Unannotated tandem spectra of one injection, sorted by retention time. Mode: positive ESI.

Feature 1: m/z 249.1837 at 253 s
249.184(1.00) 125.092(0.08) 193.094(0.07) 134.958(0.05) 145.105(0.05) 174.082(0.05) 133.015(0.05) 205.118(0.05) 227.096(0.05) 186.039(0.05) 85.064(0.04) 125.046(0.04) 179.110(0.04) 190.960(0.04) 167.051(0.04) 182.982(0.04) 205.002(0.04) 111.015(0.04)

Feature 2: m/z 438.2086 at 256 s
397.182(1.00) 398.184(0.28) 415.188(0.14) 399.178(0.11) 416.202(0.05) 421.698(0.04) 99.988(0.03) 422.168(0.02) 413.684(0.02) 398.113(0.02) 436.202(0.02)

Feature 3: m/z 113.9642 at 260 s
113.965(1.00) 103.012(0.15) 90.948(0.12) 109.020(0.05)

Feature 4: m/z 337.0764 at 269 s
337.076(1.00) 299.064(0.14) 186.030(0.08) 225.045(0.06) 281.052(0.05) 223.062(0.04) 187.027(0.04) 227.042(0.04) 191.002(0.04) 188.973(0.04) 207.034(0.04) 206.982(0.04) 300.065(0.04) 208.038(0.04) 266.998(0.03) 265.021(0.03) 282.051(0.03) 224.990(0.03)

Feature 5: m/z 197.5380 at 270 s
195.035(1.00) 186.030(0.88) 75.026(0.41) 114.953(0.18) 196.030(0.17) 188.971(0.16) 177.025(0.15) 187.028(0.14) 130.983(0.10) 115.954(0.07) 132.961(0.06) 93.037(0.05) 149.045(0.05) 150.972(0.05) 167.054(0.05) 152.027(0.04) 169.036(0.04) 174.962(0.04)

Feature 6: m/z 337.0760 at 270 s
337.077(1.00) 299.063(0.25) 281.052(0.10) 300.065(0.06) 297.085(0.05) 225.044(0.05) 265.021(0.05) 248.989(0.04) 301.061(0.04) 283.032(0.04) 186.031(0.04) 267.001(0.04) 223.065(0.04) 188.973(0.04) 191.002(0.04) 207.033(0.03) 187.028(0.03) 196.033(0.03)

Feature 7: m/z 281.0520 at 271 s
281.052(1.00) 267.000(0.97) 265.020(0.66) 248.990(0.63) 191.001(0.43) 225.043(0.30) 205.017(0.27) 268.000(0.24) 209.013(0.24) 207.034(0.22) 249.991(0.16) 268.996(0.14) 223.028(0.14) 192.981(0.13) 203.000(0.12) 250.987(0.12) 179.002(0.12) 227.025(0.11)

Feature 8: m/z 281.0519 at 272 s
281.052(1.00) 267.003(0.93) 265.022(0.85) 248.988(0.57) 191.002(0.46) 209.011(0.29) 207.034(0.26) 225.044(0.25) 205.018(0.21) 249.989(0.14) 194.994(0.14) 266.023(0.14) 250.989(0.13) 179.002(0.12) 223.025(0.11) 227.021(0.09) 268.997(0.09) 192.982(0.09)

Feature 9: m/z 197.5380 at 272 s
195.034(1.00) 186.030(0.77) 196.033(0.19) 187.028(0.17) 130.984(0.11) 177.026(0.09) 75.027(0.07) 188.974(0.06) 151.024(0.06) 114.952(0.05) 148.994(0.05) 150.975(0.05) 133.013(0.04) 149.043(0.03) 188.009(0.03) 167.007(0.03) 132.965(0.02) 77.023(0.02)

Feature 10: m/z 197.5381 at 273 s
195.035(1.00) 186.030(0.87) 196.033(0.17) 187.027(0.14) 177.024(0.10) 75.027(0.08) 188.973(0.04) 114.953(0.03) 148.997(0.03) 167.004(0.02) 188.024(0.02) 133.016(0.02) 187.057(0.02) 151.023(0.02) 186.098(0.02)

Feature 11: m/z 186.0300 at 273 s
186.032(1.00) 75.027(0.30) 178.016(0.19) 148.993(0.14) 129.927(0.11) 127.071(0.11) 135.949(0.10) 130.983(0.09) 172.991(0.09) 175.888(0.08) 85.030(0.08) 88.016(0.08) 130.999(0.08) 97.991(0.07) 167.003(0.07) 120.964(0.06) 109.065(0.06) 139.056(0.06)

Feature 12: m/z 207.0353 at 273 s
191.002(1.00) 207.032(0.82) 164.986(0.30) 133.013(0.23) 149.044(0.15) 118.997(0.14) 180.981(0.13) 75.028(0.12) 115.002(0.12) 192.997(0.11) 117.008(0.11) 194.991(0.11) 196.969(0.11) 122.944(0.10) 162.989(0.10) 195.035(0.09) 165.991(0.09) 146.960(0.09)

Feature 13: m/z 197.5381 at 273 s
195.035(1.00) 186.031(0.85) 187.026(0.15) 196.032(0.15) 177.024(0.12) 114.952(0.09) 130.984(0.07) 75.027(0.06) 151.024(0.06) 132.964(0.04) 150.975(0.04) 107.084(0.03) 93.037(0.02) 139.081(0.02) 121.030(0.02)

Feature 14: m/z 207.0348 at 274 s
207.033(1.00) 191.002(0.47) 186.029(0.28) 125.986(0.23) 75.025(0.18) 195.035(0.18) 195.013(0.14) 84.962(0.09) 194.015(0.09) 197.009(0.07) 102.972(0.07) 144.078(0.06) 133.016(0.06) 106.997(0.06) 149.048(0.05) 134.069(0.05) 167.071(0.05) 144.025(0.05)

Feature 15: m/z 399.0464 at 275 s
371.054(1.00) 241.025(0.53) 188.972(0.52) 372.053(0.41) 205.002(0.36) 206.981(0.31) 148.996(0.20) 97.066(0.18) 353.048(0.17) 223.010(0.17) 227.052(0.13) 373.048(0.12) 295.041(0.11) 299.017(0.11) 379.305(0.11) 271.119(0.11) 172.942(0.10) 129.105(0.10)

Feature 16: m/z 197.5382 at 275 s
195.035(1.00) 186.030(0.79) 187.031(0.16) 196.034(0.16) 177.026(0.12) 130.983(0.11) 151.023(0.05) 75.026(0.05) 188.968(0.05) 114.951(0.05) 165.052(0.04) 91.057(0.03) 148.994(0.03) 84.959(0.03) 179.108(0.03) 186.208(0.03) 120.994(0.03) 162.065(0.03)

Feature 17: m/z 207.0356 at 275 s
207.034(1.00) 191.000(0.90) 191.998(0.28) 75.026(0.26) 164.985(0.23) 151.021(0.22) 189.020(0.16) 104.984(0.15) 87.025(0.14) 177.062(0.14) 203.141(0.14) 162.969(0.14) 196.980(0.14) 166.057(0.13) 201.082(0.13) 150.964(0.12) 91.056(0.11) 200.989(0.11)

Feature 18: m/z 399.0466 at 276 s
371.055(1.00) 205.004(0.39) 223.010(0.30) 353.039(0.26) 206.983(0.20) 188.970(0.17) 338.989(0.15) 389.079(0.13) 202.101(0.13) 205.997(0.12) 121.062(0.12) 224.988(0.11) 397.173(0.10) 97.998(0.10) 226.004(0.10) 326.169(0.09) 346.072(0.09) 355.062(0.09)

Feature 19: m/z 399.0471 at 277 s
371.049(1.00) 241.025(0.26) 224.991(0.26) 188.976(0.21) 353.036(0.21) 399.044(0.17) 205.004(0.16) 206.977(0.15) 114.951(0.11) 246.959(0.11) 217.090(0.11) 354.048(0.10) 372.048(0.10) 397.184(0.09) 243.001(0.09) 262.990(0.09) 156.070(0.08) 139.006(0.08)

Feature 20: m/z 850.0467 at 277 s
807.997(1.00) 850.046(0.16) 227.929(0.11) 228.913(0.10) 809.003(0.09) 248.921(0.09) 543.971(0.08) 675.969(0.06) 214.878(0.06) 583.973(0.06) 693.975(0.06) 246.920(0.05) 628.257(0.05) 455.813(0.05) 99.046(0.05) 273.114(0.05) 320.020(0.05) 338.929(0.05)

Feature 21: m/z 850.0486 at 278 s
807.999(1.00) 808.999(0.16) 228.917(0.13) 675.977(0.11) 850.052(0.10) 133.979(0.08) 451.945(0.08) 245.937(0.07) 227.928(0.07) 574.242(0.07) 656.971(0.07) 208.919(0.06) 165.055(0.06) 321.113(0.06) 352.887(0.06) 164.959(0.06) 317.026(0.06) 309.131(0.06)

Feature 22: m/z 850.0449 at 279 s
807.999(1.00) 245.937(0.13) 675.968(0.10) 850.053(0.10) 809.000(0.08) 247.932(0.06) 123.082(0.06) 319.944(0.05) 228.910(0.05) 225.939(0.05) 181.084(0.05) 279.921(0.05) 298.936(0.05) 105.070(0.04) 242.899(0.04) 293.871(0.04) 339.942(0.04) 682.094(0.04)

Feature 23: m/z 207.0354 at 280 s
191.002(1.00) 207.032(0.83) 196.031(0.51) 162.007(0.42) 196.979(0.39) 125.986(0.29) 169.042(0.27) 186.034(0.27) 187.024(0.22) 195.068(0.21) 140.005(0.20) 145.010(0.20) 175.095(0.20) 198.991(0.19) 84.960(0.19) 100.076(0.19) 180.976(0.17) 198.954(0.17)

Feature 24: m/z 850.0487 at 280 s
807.999(1.00) 809.009(0.19) 850.055(0.15) 675.982(0.13) 227.928(0.08) 267.122(0.07) 246.921(0.07) 676.969(0.07) 714.964(0.06) 386.072(0.06) 495.181(0.06) 161.985(0.05) 750.078(0.05) 358.148(0.05) 328.967(0.05) 109.064(0.05) 675.453(0.05) 388.992(0.05)

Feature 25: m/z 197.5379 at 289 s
195.036(1.00) 186.031(0.65) 75.028(0.33) 107.089(0.22) 192.014(0.21) 149.044(0.20) 186.969(0.17) 148.995(0.17) 84.960(0.16) 121.104(0.16) 130.983(0.15) 196.025(0.15) 193.043(0.15) 139.079(0.14) 153.027(0.14) 171.036(0.14) 114.953(0.13) 83.930(0.13)

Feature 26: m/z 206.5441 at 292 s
204.047(1.00) 191.004(0.66) 162.104(0.60) 175.083(0.60) 175.979(0.58) 188.967(0.51) 114.953(0.49) 187.018(0.45) 166.101(0.41) 174.967(0.41) 122.069(0.40) 133.037(0.38) 192.003(0.37) 140.985(0.36) 124.077(0.34) 175.028(0.33) 85.101(0.32) 108.996(0.30)

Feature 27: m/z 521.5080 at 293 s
507.497(1.00) 498.490(0.83) 260.171(0.29) 130.983(0.24) 177.011(0.22) 360.224(0.22) 119.019(0.22) 99.079(0.21) 211.101(0.20) 165.046(0.20) 153.090(0.19) 358.258(0.19) 371.046(0.19) 519.250(0.19) 386.476(0.19) 347.087(0.18) 355.653(0.18) 129.039(0.18)

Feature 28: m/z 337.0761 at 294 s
337.076(1.00) 335.220(0.49) 193.089(0.10) 221.129(0.08) 225.044(0.07) 98.991(0.07) 130.980(0.07) 302.044(0.06) 129.117(0.06) 214.085(0.06) 121.063(0.06) 179.189(0.05) 101.061(0.05) 297.184(0.05) 304.056(0.05) 122.034(0.05) 209.079(0.05) 267.083(0.05)

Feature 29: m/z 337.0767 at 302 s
337.077(1.00) 335.226(0.15) 80.022(0.12) 247.173(0.11) 191.076(0.10) 238.021(0.10) 286.954(0.10) 153.042(0.10) 306.978(0.10) 335.182(0.10) 335.128(0.10) 123.043(0.09) 290.910(0.09) 111.009(0.09) 150.068(0.09) 305.188(0.09) 181.070(0.09) 219.023(0.09)

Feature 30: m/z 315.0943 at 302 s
225.044(1.00) 223.066(0.82) 207.033(0.47) 191.001(0.44) 299.063(0.35) 224.067(0.22) 209.012(0.18) 226.047(0.16) 300.064(0.15) 281.052(0.13) 208.033(0.09) 283.033(0.08) 248.986(0.07) 227.042(0.07) 210.014(0.07) 107.086(0.06) 227.020(0.06) 265.022(0.05)

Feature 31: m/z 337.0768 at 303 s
337.074(1.00) 335.181(0.23) 269.178(0.18) 148.068(0.18) 335.225(0.18) 97.016(0.15) 97.063(0.15) 114.073(0.14) 224.124(0.14) 263.109(0.13) 276.012(0.12) 277.141(0.12) 146.053(0.11) 191.066(0.11) 177.025(0.11) 249.085(0.11) 265.113(0.11) 313.126(0.11)

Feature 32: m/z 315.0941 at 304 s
225.043(1.00) 223.063(0.84) 207.034(0.70) 299.064(0.30) 224.066(0.29) 191.000(0.28) 226.045(0.21) 281.052(0.20) 209.022(0.20) 208.029(0.18) 227.022(0.15) 227.049(0.10) 164.988(0.10) 266.998(0.09) 300.065(0.09) 193.002(0.08) 205.019(0.08) 118.998(0.08)

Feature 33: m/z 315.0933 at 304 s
225.043(1.00) 223.064(0.64) 207.033(0.52) 191.000(0.25) 299.061(0.23) 227.026(0.17) 226.046(0.14) 224.065(0.13) 209.027(0.12) 281.051(0.11) 208.036(0.10) 209.014(0.10) 193.001(0.09) 268.008(0.07) 250.992(0.05) 210.014(0.05) 265.023(0.04) 178.966(0.04)

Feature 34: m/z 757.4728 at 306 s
757.471(1.00) 119.088(0.05) 137.099(0.05) 255.117(0.04) 171.061(0.04) 560.933(0.03) 136.922(0.03) 685.381(0.03) 387.218(0.03) 497.143(0.03) 593.194(0.03) 271.125(0.03) 243.124(0.03) 431.278(0.03) 474.200(0.03) 209.077(0.03) 727.251(0.03) 153.057(0.03)

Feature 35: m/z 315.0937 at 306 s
223.066(1.00) 225.045(0.68) 207.033(0.38) 191.000(0.37) 224.067(0.33) 299.064(0.26) 209.014(0.22) 226.045(0.20) 227.036(0.13) 281.051(0.12) 193.003(0.08) 300.066(0.08) 205.022(0.07) 228.044(0.06) 223.034(0.06) 199.061(0.05) 192.002(0.04) 171.027(0.04)

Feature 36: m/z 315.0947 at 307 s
225.044(1.00) 223.066(0.94) 207.034(0.64) 299.063(0.48) 191.001(0.39) 226.048(0.28) 224.064(0.20) 300.064(0.18) 267.000(0.17) 227.043(0.15) 209.012(0.13) 281.050(0.13) 211.009(0.12) 250.985(0.11) 208.035(0.09) 178.966(0.09) 283.035(0.07) 183.059(0.07)

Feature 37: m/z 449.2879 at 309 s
449.289(1.00) 371.044(0.14) 109.066(0.13) 121.063(0.11) 395.127(0.09) 80.948(0.09) 153.022(0.08) 225.099(0.08) 165.055(0.08) 156.077(0.07) 171.067(0.07) 199.098(0.07) 269.116(0.07) 91.012(0.07) 291.170(0.07) 75.099(0.06) 139.010(0.06) 380.074(0.06)

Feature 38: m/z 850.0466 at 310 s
808.001(1.00) 808.998(0.15) 850.052(0.12) 225.931(0.11) 543.955(0.11) 675.983(0.08) 210.918(0.08) 217.977(0.08) 228.916(0.07) 97.064(0.07) 655.954(0.07) 651.112(0.07) 806.628(0.07) 503.266(0.06) 194.130(0.06) 587.075(0.05) 175.990(0.05) 299.257(0.05)

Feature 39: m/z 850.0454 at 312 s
808.003(1.00) 850.047(0.22) 809.002(0.21) 228.911(0.12) 95.012(0.08) 227.924(0.08) 675.969(0.07) 368.975(0.07) 564.000(0.06) 471.963(0.06) 285.125(0.06) 250.910(0.06) 89.941(0.05) 546.285(0.05) 237.066(0.05) 419.160(0.05) 449.963(0.05) 191.069(0.05)

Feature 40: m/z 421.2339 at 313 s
421.231(1.00) 321.146(0.24) 221.057(0.14) 139.006(0.13) 419.184(0.10) 157.023(0.10) 212.106(0.09) 155.037(0.08) 174.039(0.08) 245.114(0.08) 151.072(0.07) 219.059(0.07) 201.077(0.07) 213.112(0.07) 127.884(0.07) 183.960(0.07) 204.013(0.07) 139.072(0.06)

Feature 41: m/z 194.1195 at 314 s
194.120(1.00) 169.985(0.15) 107.049(0.14) 157.018(0.13) 185.104(0.13) 175.104(0.12) 123.010(0.10) 98.975(0.10) 135.115(0.10) 153.040(0.09) 159.042(0.09) 176.149(0.09) 150.976(0.09) 170.100(0.09) 135.044(0.08) 108.909(0.08) 113.942(0.08) 114.971(0.08)

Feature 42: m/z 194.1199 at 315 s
194.118(1.00) 135.045(0.50) 149.050(0.14) 129.034(0.13) 153.949(0.12) 101.101(0.12) 169.018(0.11) 171.970(0.11) 120.995(0.11) 146.996(0.11) 178.105(0.11) 181.100(0.11) 134.961(0.11) 126.099(0.10) 97.063(0.10) 136.046(0.10) 151.937(0.09) 115.970(0.09)

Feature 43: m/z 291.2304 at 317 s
291.229(1.00) 137.060(0.23) 85.061(0.14) 146.980(0.14) 104.061(0.12) 149.114(0.11) 223.016(0.11) 155.982(0.10) 185.013(0.10) 137.092(0.10) 289.122(0.10) 97.102(0.10) 214.952(0.09) 217.106(0.09) 171.012(0.09) 207.006(0.08) 212.129(0.08) 167.107(0.08)

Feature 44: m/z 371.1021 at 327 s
355.071(1.00) 285.011(0.78) 266.999(0.36) 356.072(0.29) 91.058(0.23) 268.980(0.17) 357.069(0.17) 286.009(0.14) 250.970(0.14) 299.063(0.13) 281.051(0.11) 149.048(0.08) 248.990(0.07) 287.012(0.06) 222.938(0.06) 268.000(0.05) 151.024(0.05) 303.021(0.05)

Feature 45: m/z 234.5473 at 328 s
223.039(1.00) 224.037(0.27) 232.045(0.14) 114.952(0.12) 215.036(0.11) 147.045(0.08) 75.026(0.07) 233.043(0.07) 214.031(0.06) 206.022(0.06) 150.932(0.06) 154.964(0.06) 132.965(0.06) 82.065(0.05) 163.077(0.05) 223.005(0.05) 148.999(0.05) 167.200(0.05)

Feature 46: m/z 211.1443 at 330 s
211.148(1.00) 97.064(0.18) 86.098(0.13) 178.080(0.10) 125.987(0.10) 192.005(0.09) 202.070(0.09) 98.978(0.09) 127.009(0.09) 153.060(0.09) 153.093(0.08) 151.049(0.08) 169.014(0.08) 151.153(0.07) 193.129(0.07) 115.001(0.07) 168.078(0.07) 131.931(0.07)

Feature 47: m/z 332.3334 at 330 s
332.335(1.00) 91.053(0.36) 237.116(0.13) 240.272(0.12) 171.028(0.11) 318.324(0.11) 330.335(0.10) 153.029(0.10) 243.186(0.09) 93.057(0.09) 223.122(0.09) 291.191(0.09) 289.022(0.08) 167.072(0.08) 194.991(0.08) 239.134(0.08) 148.114(0.07) 221.029(0.07)

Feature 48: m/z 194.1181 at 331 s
194.121(1.00) 170.951(0.24) 107.049(0.22) 102.951(0.17) 182.109(0.17) 173.064(0.16) 135.091(0.16) 163.055(0.15) 138.067(0.15) 158.037(0.14) 169.075(0.14) 117.997(0.14) 137.040(0.14) 97.023(0.13) 177.138(0.13) 123.083(0.12) 109.098(0.11) 123.042(0.11)

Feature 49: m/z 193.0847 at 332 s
193.083(1.00) 97.995(0.49) 126.045(0.44) 125.074(0.42) 130.055(0.42) 176.030(0.42) 100.955(0.41) 135.058(0.39) 153.019(0.37) 167.036(0.37) 129.973(0.34) 184.975(0.31) 116.056(0.30) 131.077(0.30) 131.975(0.30) 164.119(0.29) 98.060(0.27) 141.967(0.24)

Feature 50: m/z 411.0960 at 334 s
411.095(1.00) 135.081(0.14) 290.159(0.13) 378.993(0.12) 193.082(0.11) 124.081(0.11) 387.897(0.11) 164.085(0.11) 328.205(0.10) 355.020(0.10) 291.055(0.09) 287.959(0.09) 137.054(0.09) 181.009(0.09) 282.126(0.09) 373.198(0.09) 307.189(0.09) 394.357(0.09)

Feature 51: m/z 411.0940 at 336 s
411.096(1.00) 409.226(0.12) 276.106(0.09) 97.066(0.08) 119.089(0.08) 165.958(0.08) 185.104(0.07) 191.102(0.07) 81.069(0.07) 170.091(0.07) 131.016(0.07) 151.072(0.07) 115.083(0.07) 179.069(0.06) 195.038(0.06) 409.334(0.06) 183.004(0.06) 129.100(0.06)

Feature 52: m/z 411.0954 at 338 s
411.096(1.00) 295.183(0.11) 307.161(0.11) 409.229(0.10) 223.101(0.09) 139.010(0.09) 137.058(0.09) 182.015(0.08) 235.141(0.08) 322.203(0.08) 127.007(0.07) 137.023(0.07) 121.096(0.06) 161.097(0.06) 237.108(0.06) 354.856(0.06) 107.007(0.06) 153.054(0.06)

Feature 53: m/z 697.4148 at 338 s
697.413(1.00) 163.073(0.06) 95.086(0.05) 99.043(0.05) 123.041(0.05) 694.476(0.04) 198.995(0.04) 309.128(0.04) 126.030(0.03) 364.203(0.03) 137.098(0.03) 344.934(0.03) 359.176(0.03) 375.035(0.03) 225.062(0.03) 170.051(0.03) 151.055(0.03) 294.147(0.03)

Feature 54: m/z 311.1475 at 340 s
311.152(1.00) 309.167(0.37) 195.097(0.36) 137.059(0.34) 309.133(0.33) 105.035(0.31) 190.138(0.29) 91.056(0.26) 113.062(0.25) 183.064(0.25) 95.086(0.24) 151.072(0.24) 178.053(0.24) 299.071(0.24) 191.005(0.22) 141.093(0.22) 181.095(0.21) 190.020(0.21)

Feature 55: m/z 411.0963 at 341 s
411.091(1.00) 136.082(0.15) 123.076(0.14) 85.032(0.13) 409.179(0.12) 251.011(0.12) 387.306(0.12) 247.137(0.12) 409.217(0.12) 123.048(0.11) 243.176(0.11) 295.158(0.10) 115.077(0.10) 375.293(0.10) 309.064(0.10) 85.064(0.09) 197.086(0.09) 353.961(0.09)

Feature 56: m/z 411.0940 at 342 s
411.098(1.00) 197.077(0.22) 281.097(0.22) 156.890(0.18) 137.059(0.18) 307.122(0.18) 338.282(0.18) 110.109(0.17) 221.069(0.17) 171.068(0.17) 175.109(0.16) 236.275(0.16) 97.062(0.15) 224.102(0.15) 209.139(0.15) 106.071(0.12) 119.088(0.12) 220.968(0.12)

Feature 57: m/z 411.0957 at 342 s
411.095(1.00) 387.115(0.23) 84.082(0.19) 409.148(0.19) 224.843(0.18) 352.157(0.16) 371.181(0.16) 391.181(0.16) 125.992(0.16) 348.110(0.16) 325.137(0.15) 109.105(0.15) 142.075(0.15) 253.004(0.15) 229.121(0.14) 127.113(0.14) 155.068(0.14) 180.111(0.14)

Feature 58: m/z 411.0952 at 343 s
411.094(1.00) 395.221(0.13) 163.073(0.13) 153.052(0.12) 112.990(0.12) 86.098(0.11) 368.874(0.11) 409.218(0.11) 134.102(0.10) 120.082(0.10) 119.086(0.10) 374.015(0.10) 175.068(0.09) 137.093(0.09) 157.014(0.09) 277.115(0.09) 311.947(0.09) 123.042(0.08)

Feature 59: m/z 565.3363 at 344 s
565.338(1.00) 227.090(0.16) 123.043(0.15) 123.120(0.14) 184.068(0.11) 319.147(0.10) 478.754(0.10) 123.079(0.09) 321.246(0.09) 122.034(0.09) 363.198(0.08) 519.292(0.08) 153.052(0.07) 121.106(0.07) 221.112(0.07) 128.052(0.07) 278.172(0.07) 154.063(0.07)

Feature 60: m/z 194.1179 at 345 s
194.121(1.00) 117.059(0.13) 135.047(0.12) 121.104(0.11) 123.118(0.11) 156.066(0.11) 183.068(0.11) 79.055(0.11) 109.064(0.11) 152.060(0.11) 152.959(0.10) 100.969(0.10) 84.959(0.10) 110.975(0.10) 127.035(0.09) 136.077(0.08) 177.100(0.08) 105.070(0.07)

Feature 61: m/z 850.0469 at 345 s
808.000(1.00) 809.002(0.19) 675.979(0.16) 227.927(0.09) 137.059(0.09) 123.042(0.08) 182.970(0.08) 451.959(0.08) 237.971(0.08) 693.994(0.08) 228.909(0.07) 807.880(0.07) 258.955(0.07) 308.017(0.07) 655.986(0.07) 474.229(0.07) 147.950(0.07) 397.173(0.06)

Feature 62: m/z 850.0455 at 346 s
808.000(1.00) 850.050(0.18) 808.993(0.13) 299.261(0.07) 563.981(0.06) 123.041(0.06) 165.944(0.06) 675.984(0.05) 250.921(0.05) 336.998(0.04) 359.940(0.04) 125.027(0.04) 228.909(0.04) 98.038(0.04) 207.066(0.04) 817.224(0.04) 187.950(0.04) 427.185(0.04)

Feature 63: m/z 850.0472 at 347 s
808.000(1.00) 850.051(0.15) 227.929(0.14) 809.005(0.14) 675.986(0.13) 359.942(0.07) 393.965(0.07) 245.934(0.06) 655.984(0.06) 186.955(0.06) 223.100(0.06) 207.958(0.06) 253.938(0.06) 157.020(0.05) 283.134(0.05) 299.285(0.05) 349.999(0.05) 440.004(0.05)

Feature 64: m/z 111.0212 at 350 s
87.005(1.00) 77.998(0.88) 96.010(0.64) 88.005(0.61) 78.999(0.52) 97.010(0.46) 96.986(0.19) 97.999(0.14) 107.021(0.14) 82.996(0.13) 95.975(0.13) 90.950(0.13) 79.997(0.13) 99.018(0.13) 90.000(0.12) 100.008(0.09)

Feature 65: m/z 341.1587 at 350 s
341.160(1.00) 339.138(0.90) 267.119(0.53) 266.151(0.49) 322.288(0.49) 193.088(0.45) 167.105(0.42) 251.087(0.39) 169.059(0.37) 215.032(0.36) 123.078(0.35) 318.981(0.35) 157.089(0.34) 150.093(0.33) 229.040(0.33) 325.142(0.33) 95.086(0.32) 138.078(0.32)

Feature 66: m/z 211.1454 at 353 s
211.147(1.00) 171.030(0.12) 159.119(0.11) 175.107(0.10) 118.028(0.09) 170.191(0.09) 184.005(0.09) 109.065(0.09) 115.963(0.09) 133.085(0.08) 151.112(0.08) 93.070(0.08) 99.048(0.08) 149.053(0.07) 138.127(0.07) 194.119(0.07) 97.067(0.07) 175.147(0.06)

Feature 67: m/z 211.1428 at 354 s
211.145(1.00) 86.062(0.18) 84.959(0.18) 151.072(0.16) 136.049(0.15) 194.121(0.15) 123.046(0.15) 121.099(0.14) 196.121(0.14) 98.060(0.13) 163.053(0.13) 81.072(0.13) 127.010(0.13) 139.006(0.13) 86.097(0.12) 195.093(0.11) 186.969(0.10) 115.096(0.09)

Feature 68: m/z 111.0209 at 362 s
88.005(1.00) 87.005(0.99) 98.007(0.62) 89.002(0.60) 97.011(0.57) 99.014(0.44) 81.938(0.19) 83.999(0.19) 109.023(0.18) 77.998(0.17) 84.999(0.16) 100.014(0.15) 101.003(0.14) 79.998(0.13) 89.020(0.13) 106.017(0.12) 93.002(0.10) 102.957(0.10)

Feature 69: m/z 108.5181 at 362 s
87.005(1.00) 96.011(0.35) 77.999(0.29) 82.996(0.20) 86.006(0.08) 95.011(0.08) 98.016(0.07) 98.940(0.06) 79.054(0.05) 81.067(0.05) 96.885(0.04)

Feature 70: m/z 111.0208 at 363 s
87.006(1.00) 88.004(0.45) 97.010(0.40) 106.015(0.29) 99.011(0.26) 78.000(0.19) 100.013(0.15) 98.006(0.15) 79.000(0.14) 89.002(0.11) 79.999(0.08) 96.011(0.07) 83.995(0.06) 105.997(0.06) 88.954(0.04)

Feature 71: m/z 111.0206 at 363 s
87.003(1.00) 88.005(0.97) 97.010(0.89) 106.014(0.54) 96.010(0.42) 89.003(0.41) 98.008(0.32) 97.028(0.26) 100.013(0.25) 77.998(0.22) 101.010(0.21) 107.013(0.19) 109.019(0.18) 79.000(0.15) 99.950(0.14) 81.937(0.08)

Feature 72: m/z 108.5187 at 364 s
87.005(1.00) 96.011(0.89) 78.000(0.55) 105.015(0.27) 81.069(0.21) 95.012(0.19) 82.996(0.19) 99.946(0.14)

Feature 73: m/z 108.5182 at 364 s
87.005(1.00) 78.000(0.33) 96.010(0.28) 86.006(0.26) 77.003(0.15) 98.017(0.13) 81.074(0.09) 95.033(0.08) 99.946(0.07) 105.015(0.07)

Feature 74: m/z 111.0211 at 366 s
87.005(1.00) 97.010(0.93) 88.005(0.63) 98.004(0.56) 78.999(0.42) 96.010(0.40) 78.000(0.38) 106.015(0.37) 89.002(0.35) 100.015(0.33) 101.014(0.21) 99.014(0.16) 82.997(0.16) 85.007(0.11) 107.012(0.09) 83.999(0.09) 106.993(0.08) 90.007(0.07)

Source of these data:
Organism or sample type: Eggerthella lenta
Mass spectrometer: maXis
Preparation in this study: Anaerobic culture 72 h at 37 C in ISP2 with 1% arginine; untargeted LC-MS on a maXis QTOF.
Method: maXis
Time: 72 h
Strain: 14A
Medium: ISP2 with 1% arginine
Setting: anaerobic, 37 C
Study: UCSF E lenta cultures of 30 isolates
